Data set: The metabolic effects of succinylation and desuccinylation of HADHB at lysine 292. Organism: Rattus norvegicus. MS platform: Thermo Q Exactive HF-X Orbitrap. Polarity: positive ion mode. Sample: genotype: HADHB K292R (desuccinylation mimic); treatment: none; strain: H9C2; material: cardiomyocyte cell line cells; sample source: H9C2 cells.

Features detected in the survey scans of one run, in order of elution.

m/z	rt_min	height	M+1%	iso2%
80.0500	0.08	9.5e6	-	-
80.0500	0.26	8.4e6	-	-
610.1842	0.28	1.4e6	-	-
85.0765	0.29	3.2e6	-	-
101.0716	0.29	1.6e6	-	-
85.0507	0.32	7.4e5	-	-
90.0917	0.36	2.4e6	-	-
80.0500	0.48	8.6e6	-	-
101.0716	0.49	1.3e6	-	-
85.0513	0.49	9.7e5	-	-
144.0322	0.57	1.3e6	-	-
88.5096	0.57	8.1e5	-	-
222.0014	0.57	7.7e5	-	-
95.0445	0.58	7.7e6	-	-
142.0353	0.58	7.6e6	-	-
94.5463	0.58	7.1e6	-	-
184.0462	0.58	7.0e6	14	15
75.0640	0.58	6.2e6	-	-
132.0771	0.58	4.8e6	-	-
100.0250	0.58	4.0e6	-	-
83.5364	0.58	3.6e6	-	-
124.0243	0.58	3.6e6	-	-
343.1443	0.58	3.2e6	-	-
225.0717	0.58	2.8e6	-	-
141.0507	0.58	2.5e6	-	-
83.0380	0.58	2.4e6	-	-
164.0665	0.58	2.2e6	-	-
82.0145	0.58	2.1e6	-	-
158.7844	0.58	1.9e6	-	-
125.0383	0.58	1.9e6	-	-
202.0558	0.58	1.8e6	-	-
251.1604	0.58	1.6e6	-	-
158.1655	0.58	1.6e6	-	-
168.4445	0.58	1.4e6	-	-
238.0278	0.58	1.2e6	-	-
103.0506	0.58	1.2e6	-	-
119.0192	0.58	1.1e6	-	-
138.1076	0.58	1.0e6	-	-
98.5506	0.58	9.8e5	-	-
206.0774	0.58	9.2e5	-	-
160.0453	0.58	8.3e5	-	-
124.5479	0.58	7.7e5	-	-
229.0991	0.60	8.4e6	28	-
306.1373	0.60	2.4e6	-	-
458.7023	0.60	2.3e6	37	-
377.6757	0.60	2.2e6	-	-
98.0969	0.60	9.4e5	-	-
278.9536	0.61	8.2e6	-	-
140.0680	0.61	3.9e6	-	-
200.7658	0.61	2.5e6	-	-
132.9871	0.61	2.0e6	-	-
360.9568	0.62	7.2e6	-	-
135.0027	0.62	5.3e6	-	-
247.0035	0.62	4.3e6	-	-
442.9605	0.62	4.1e6	-	-
299.0096	0.62	4.0e6	-	-
309.2046	0.62	2.0e6	-	-
239.1610	0.63	8.2e6	-	-
183.0624	0.63	3.7e6	-	-
493.0109	0.63	2.9e6	-	-
239.0895	0.63	2.8e6	-	-
156.0421	0.63	2.8e6	-	-
519.0913	0.63	2.7e6	-	-
237.1463	0.63	2.2e6	-	-
654.9679	0.63	2.0e6	-	-
191.1037	0.63	1.9e6	-	-
161.0188	0.63	1.3e6	-	-
597.5158	0.65	9.4e6	-	-
687.0050	0.65	7.3e6	-	-
254.9828	0.65	7.1e6	-	-
156.0765	0.65	5.9e6	-	-
75.4443	0.65	5.8e6	-	-
556.5109	0.65	5.8e6	-	-
467.1035	0.65	4.5e6	44	-
84.5554	0.65	4.4e6	-	-
348.9904	0.65	4.3e6	-	-
195.0997	0.65	4.1e6	-	-
128.7483	0.65	3.4e6	-	-
601.0908	0.65	3.2e6	-	-
108.2531	0.65	2.8e6	-	-
93.6670	0.65	2.6e6	-	-
133.0973	0.65	2.6e6	-	-
664.9964	0.65	2.5e6	-	-
149.2490	0.65	2.4e6	-	-
251.1260	0.65	2.3e6	-	-
197.0778	0.65	2.2e6	-	-
228.1292	0.65	2.2e6	-	-
263.1465	0.65	2.1e6	-	-
179.1049	0.65	1.7e6	-	-
858.9924	0.66	6.8e6	-	-
191.0761	0.66	5.4e6	-	-
130.0864	0.66	5.4e6	-	-
169.0952	0.66	4.8e6	-	-
87.7485	0.66	4.1e6	-	-
355.0824	0.66	3.9e6	-	-
500.9916	0.66	3.6e6	-	-
204.9675	0.66	3.6e6	-	-
108.2484	0.66	3.5e6	-	-
449.9836	0.66	3.4e6	-	-
75.4470	0.66	3.2e6	-	-
